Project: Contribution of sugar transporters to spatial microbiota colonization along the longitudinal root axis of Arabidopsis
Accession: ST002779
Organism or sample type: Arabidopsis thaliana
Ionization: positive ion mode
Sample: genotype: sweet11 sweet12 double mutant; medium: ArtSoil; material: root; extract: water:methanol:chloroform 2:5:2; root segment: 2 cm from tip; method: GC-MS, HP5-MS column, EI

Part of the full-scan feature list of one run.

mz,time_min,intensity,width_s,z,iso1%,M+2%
135.0,16.92,3.9e3,2,-,-,-
91.0,16.92,3.8e3,2,-,-,-
121.1,16.92,3.8e3,2,-,-,-
145.0,16.92,3.7e3,6,-,-,-
94.0,16.92,3.5e3,2,-,-,-
109.1,16.92,3.3e3,3,-,-,-
119.0,16.92,2.5e3,3,-,-,-
122.1,16.92,2.4e3,2,-,-,-
173.1,16.92,2.0e3,1,-,-,-
116.0,16.92,1.9e3,4,-,-,-
120.0,16.92,1.2e3,2,-,-,-
350.2,16.92,1.1e3,1,-,-,-
129.0,16.92,7.3e3,6,-,-,-
335.2,16.92,3.9e3,2,1,30,-
161.0,16.92,1.3e3,2,-,-,-
164.1,16.92,1.1e3,2,-,-,-
299.0,16.92,1.3e3,3,-,-,-
84.0,16.93,2.0e3,7,-,-,-
132.0,16.93,2.8e3,7,-,-,-
339.3,16.93,6.6e3,2,1,33,12
264.2,16.93,1.6e3,2,-,-,-
337.1,16.96,1.5e3,2,-,-,-
262.1,16.96,1.3e3,2,-,-,-
305.0,16.96,1.2e3,2,-,-,-
202.0,16.96,1.1e3,2,-,-,-
189.0,16.96,1.5e3,2,-,-,-
221.0,16.96,1.3e3,4,-,-,-
333.1,16.97,9.8e3,2,1,31,19
364.1,16.97,1.6e3,2,-,-,-
394.1,16.97,1.2e3,2,-,-,-
372.2,16.99,1.7e3,2,1,39,-
113.0,17.05,3.0e3,2,-,-,-
153.1,17.05,2.5e3,2,-,-,-
110.1,17.05,2.4e3,2,-,-,-
177.0,17.05,1.7e3,2,-,-,-
137.0,17.05,1.6e3,2,-,-,-
93.9,17.05,1.3e3,3,-,-,-
102.0,17.05,1.2e3,2,-,-,-
122.0,17.05,1.1e3,2,-,-,-
85.1,17.05,9.3e3,2,-,-,-
109.1,17.05,8.8e3,2,-,-,-
105.0,17.05,8.6e3,2,-,-,-
89.0,17.05,8.1e3,2,-,-,-
99.1,17.05,8.0e3,2,-,-,-
61.0,17.05,7.8e3,2,1,8,10
327.2,17.05,7.8e3,2,1,28,-
215.1,17.05,7.5e3,2,-,-,-
70.1,17.05,7.1e3,2,-,-,-
112.1,17.05,6.8e3,2,-,-,-
255.1,17.05,6.4e3,2,1,27,-
135.1,17.05,5.9e3,2,-,-,-
173.1,17.05,5.9e3,2,-,-,-
199.1,17.05,5.4e3,2,1,23,-
96.1,17.05,5.3e3,2,-,-,-
93.0,17.05,5.1e3,2,-,-,-
311.2,17.05,5.1e3,1,-,-,-
121.1,17.05,5.0e3,2,-,-,-
107.0,17.05,4.9e3,2,-,-,-
285.2,17.05,4.7e3,2,1,28,12
154.1,17.05,4.7e3,2,-,-,-
213.1,17.05,4.6e3,2,1,21,-
283.1,17.05,4.6e3,2,1,29,-
115.0,17.05,4.5e3,2,-,-,-
355.3,17.05,4.4e3,2,-,-,-
125.1,17.05,4.3e3,2,-,-,-
68.0,17.05,4.2e3,2,-,-,-
174.1,17.05,4.2e3,2,-,-,-
101.0,17.05,4.0e3,2,-,-,-
82.1,17.05,4.0e3,2,-,-,-
269.1,17.05,3.4e3,2,-,-,-
123.0,17.05,3.3e3,2,-,-,-
87.0,17.05,3.3e3,2,-,-,-
91.0,17.05,3.1e3,2,-,-,-
139.0,17.05,2.5e3,2,-,-,-
167.1,17.05,2.4e3,2,-,-,-
216.1,17.05,2.3e3,2,-,-,-
88.0,17.05,1.8e3,2,-,-,-
140.1,17.05,1.8e3,2,-,-,-
90.0,17.05,1.7e3,2,-,-,-
325.2,17.05,1.6e3,2,1,29,-
175.0,17.05,1.5e3,3,-,-,-
136.0,17.05,1.5e3,1,-,-,-
266.2,17.05,1.5e3,2,-,-,-
158.0,17.05,1.4e3,2,-,-,-
196.1,17.05,1.2e3,2,-,-,-
124.0,17.05,1.1e3,2,-,-,-
241.1,17.06,9.4e3,2,-,-,-
188.1,17.06,7.4e3,2,-,-,-
229.1,17.06,5.0e3,2,-,-,-
157.0,17.06,4.5e3,2,-,-,-
203.1,17.06,3.9e3,3,-,-,-
223.2,17.06,3.7e3,2,-,-,-
86.0,17.06,3.3e3,2,-,-,-
339.3,17.06,3.1e3,2,-,-,-
155.1,17.06,2.9e3,2,-,-,-
210.1,17.06,2.7e3,2,-,-,-
168.1,17.06,2.4e3,2,-,-,-
189.0,17.06,2.4e3,2,-,-,-
141.0,17.06,1.9e3,2,-,-,-
312.2,17.06,1.8e3,2,-,-,-
114.0,17.06,1.2e3,2,-,-,-
237.1,17.06,1.6e3,2,-,-,-
163.0,17.06,1.5e3,2,1,21,-
224.1,17.06,1.3e3,2,-,-,-
292.0,17.07,1.1e3,3,-,-,-
331.0,17.07,1.1e3,1,-,-,-
291.1,17.08,2.3e3,2,-,-,-
219.0,17.08,1.2e3,6,-,-,-
399.1,17.09,1.5e3,2,-,-,-
217.1,17.09,5.5e3,5,-,-,-
422.1,17.09,5.4e3,2,1,44,23
369.1,17.09,4.4e3,2,-,-,-
225.0,17.09,2.2e3,2,-,-,-
169.0,17.09,2.0e3,2,-,-,-
205.0,17.09,1.5e3,5,-,-,-
306.1,17.09,1.5e3,2,-,-,-
331.1,17.09,1.4e3,3,-,-,-
191.1,17.09,7.7e3,2,1,23,23
318.1,17.09,3.8e3,2,1,35,-
270.1,17.09,3.7e3,2,-,-,-
181.0,17.09,2.5e3,2,-,-,-
394.1,17.09,2.2e3,2,-,-,-
142.0,17.09,1.7e3,2,-,-,-
497.2,17.09,1.7e3,2,1,50,-
371.0,17.09,1.4e3,1,1,25,-
389.1,17.09,1.4e3,2,1,35,-
190.0,17.09,1.3e3,2,-,-,-
195.0,17.09,1.1e3,6,-,-,-
398.1,17.10,4.9e3,2,-,-,-
204.1,17.10,4.0e3,3,-,-,-
587.3,17.10,4.0e3,2,1,54,29
239.0,17.10,3.3e3,2,1,25,-
345.1,17.10,2.8e3,2,-,-,-
305.1,17.10,2.7e3,2,-,-,-
407.1,17.10,2.5e3,2,1,34,-
370.1,17.10,2.2e3,2,-,-,-
373.0,17.10,2.0e3,2,-,-,-
245.0,17.10,2.0e3,2,-,-,-
433.1,17.10,1.8e3,2,-,-,-
432.2,17.10,1.7e3,2,-,-,-
308.0,17.10,1.5e3,2,1,27,-
383.1,17.10,1.4e3,2,-,-,-
367.0,17.10,1.4e3,2,1,31,-
230.1,17.10,3.4e3,3,-,-,-
387.1,17.10,2.0e3,2,-,-,-
151.0,17.10,1.2e3,4,-,-,-
231.1,17.11,1.3e3,4,-,-,-
346.1,17.11,1.4e3,3,-,-,-
218.0,17.11,2.3e3,5,-,-,-
156.1,17.12,7.2e3,2,-,-,-
100.0,17.12,2.8e3,2,-,-,-
210.0,17.12,2.2e3,2,-,-,-
139.0,17.12,1.2e3,2,-,-,-
128.1,17.12,5.8e3,2,-,-,-
183.1,17.12,5.2e3,2,-,-,-
325.1,17.12,4.9e3,2,1,34,-
274.1,17.12,1.7e3,1,-,-,-
324.1,17.12,1.7e3,2,-,-,-
259.0,17.12,1.5e3,2,1,31,21
253.0,17.12,1.5e3,6,-,-,-
216.0,17.12,1.5e3,2,-,-,-
516.2,17.12,1.4e3,2,1,47,29
297.0,17.12,1.4e3,2,-,-,-
179.0,17.12,1.2e3,2,-,-,-
488.2,17.12,1.2e3,2,-,-,-
114.0,17.12,1.1e3,2,-,-,-
172.0,17.19,2.3e3,2,-,-,-
103.0,17.19,6.9e3,3,-,-,-
189.0,17.20,1.7e3,3,-,-,-
394.2,17.20,1.6e3,2,-,-,-
364.2,17.20,1.4e3,1,-,-,-
88.9,17.20,1.2e3,3,-,-,-
305.1,17.20,1.4e3,2,-,-,-
295.1,17.29,4.6e3,2,-,-,-
283.0,17.29,2.8e3,2,-,-,-
401.0,17.29,2.4e3,2,-,-,-
504.1,17.29,1.1e3,2,-,-,-
431.1,17.29,7.3e3,2,1,29,13
341.0,17.29,5.9e3,2,1,38,25
282.0,17.29,4.8e3,2,-,-,-
267.0,17.29,2.8e3,2,-,-,-
415.0,17.29,2.5e3,2,1,43,-
326.9,17.29,2.3e3,2,1,36,-
324.9,17.29,2.1e3,1,1,27,-
265.0,17.29,1.9e3,2,-,-,-
296.0,17.29,1.9e3,2,-,-,-
205.0,17.29,1.6e3,2,-,-,-
369.1,17.29,1.4e3,2,-,-,-
401.8,17.29,1.1e3,2,-,-,-
503.1,17.29,1.7e3,2,-,-,-
279.0,17.29,1.5e3,1,-,-,-
174.0,17.31,1.1e3,2,-,-,-
144.0,17.31,1.1e3,2,-,-,-
70.0,17.32,2.0e3,3,-,-,-
284.1,17.33,3.5e3,2,1,21,-
152.1,17.33,1.6e3,2,-,-,-
123.0,17.33,1.1e3,2,-,-,-
361.1,17.37,2.2e3,2,1,33,26
331.1,17.37,1.5e3,2,-,-,-
218.1,17.38,6.9e3,2,1,25,13
